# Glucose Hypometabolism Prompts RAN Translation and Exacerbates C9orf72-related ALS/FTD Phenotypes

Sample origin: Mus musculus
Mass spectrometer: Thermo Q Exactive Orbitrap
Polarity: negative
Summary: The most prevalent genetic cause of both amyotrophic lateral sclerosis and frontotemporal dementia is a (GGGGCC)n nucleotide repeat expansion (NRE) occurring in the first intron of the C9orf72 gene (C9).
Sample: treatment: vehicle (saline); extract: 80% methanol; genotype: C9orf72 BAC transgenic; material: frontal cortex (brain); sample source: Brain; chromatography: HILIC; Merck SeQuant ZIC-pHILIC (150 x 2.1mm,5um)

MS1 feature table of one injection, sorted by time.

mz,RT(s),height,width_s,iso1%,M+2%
151.012,280,6.6e4,13,-,-
112.017,280,5.7e4,15,-,-
174.829,280,5.6e4,31,-,-
193.023,282,8.8e4,15,-,-
133.992,283,7.3e4,16,-,-
113.036,283,6.3e4,108,-,-
111.016,284,5.3e4,16,-,-
295.068,286,8.7e4,16,13,-
192.067,287,1.0e5,20,11,-
203.092,287,5.2e4,20,-,-
119.030,287,3.4e4,39,-,-
147.066,288,3.7e4,15,-,-
125.900,290,5.0e4,53,-,-
147.946,290,4.5e4,97,-,-
277.110,291,3.4e4,13,-,-
220.065,292,3.5e4,20,-,-
315.106,292,3.4e4,15,-,-
159.102,298,1.1e5,13,9,-
119.031,298,2.6e4,23,-,-
142.957,300,4.3e4,10,-,-
123.902,301,1.5e5,58,-,-
328.984,301,2.2e4,53,-,-
135.971,303,3.4e5,96,-,-
158.082,303,3.0e5,28,14,-
161.045,304,1.3e5,24,-,-
237.091,304,8.8e4,17,-,-
141.023,304,2.8e4,18,-,-
201.124,304,2.6e4,15,-,-
263.067,304,2.4e4,5,-,-
430.095,305,1.2e5,29,-,-
205.035,305,9.9e4,17,-,-
105.017,306,3.5e4,12,-,-
126.056,306,3.5e4,103,-,-
446.070,306,3.4e4,11,-,-
238.994,306,3.3e4,8,-,-
178.018,306,3.1e4,25,-,-
623.175,306,2.3e4,19,-,-
134.040,307,5.6e4,8,-,-
145.062,307,2.5e4,6,-,-
92.975,307,2.3e4,26,-,-
188.093,309,1.4e5,12,-,-
157.050,309,1.1e5,38,-,-
134.041,309,1.1e5,19,-,-
109.029,309,3.0e4,107,-,-
123.902,310,1.6e5,19,-,-
113.055,310,4.7e4,7,-,-
266.205,310,3.8e4,15,-,-
72.993,310,3.6e4,7,-,-
163.015,310,3.6e4,12,-,-
185.045,310,3.6e4,25,-,-
186.077,310,3.3e4,7,-,-
325.306,310,3.2e4,14,-,-
266.070,310,3.1e4,17,-,-
128.041,310,2.3e4,9,-,-
441.119,311,1.2e5,13,-,-
326.079,311,1.0e5,12,-,-
638.162,311,1.0e5,20,32,-
370.074,311,8.4e4,22,-,-
173.045,311,8.3e4,19,-,-
125.900,311,7.8e4,55,-,-
326.148,311,7.6e4,15,-,-
555.167,311,7.0e4,12,26,-
350.071,311,6.5e4,13,-,-
328.063,311,5.1e4,8,-,-
122.033,311,4.6e4,13,-,-
455.189,311,4.2e4,10,-,-
274.039,311,3.4e4,12,-,-
133.052,311,3.4e4,51,-,-
141.056,311,3.0e4,83,-,-
808.269,312,3.2e5,17,35,6
134.052,312,1.7e5,12,12,24
288.072,312,1.1e5,14,-,-
116.972,312,9.6e4,114,-,-
128.933,312,9.4e4,11,-,-
134.005,312,9.1e4,7,-,-
380.083,312,7.3e4,15,-,-
615.189,312,5.9e4,12,-,-
409.117,312,5.5e4,17,-,-
149.028,312,4.8e4,8,-,-
408.100,312,4.5e4,20,-,-
395.132,312,4.1e4,11,-,-
113.061,312,4.0e4,36,-,-
324.048,312,3.5e4,18,-,-
188.002,312,3.4e4,6,-,-
134.025,312,3.4e4,112,-,-
124.007,312,3.2e4,48,-,-
312.095,313,3.4e5,15,17,-
81.530,313,2.2e5,15,-,-
126.936,313,1.6e5,9,-,-
231.044,313,1.6e5,13,-,-
178.051,313,8.2e4,16,-,-
364.066,313,8.1e4,19,-,-
366.015,313,5.7e4,7,-,-
593.207,313,4.6e4,8,-,-
148.044,313,4.1e4,7,-,-
267.086,315,2.3e5,17,-,-
543.177,315,2.0e5,20,17,-
191.020,315,1.9e5,23,-,-
498.141,315,1.2e5,11,24,-
185.057,315,1.1e5,15,-,-
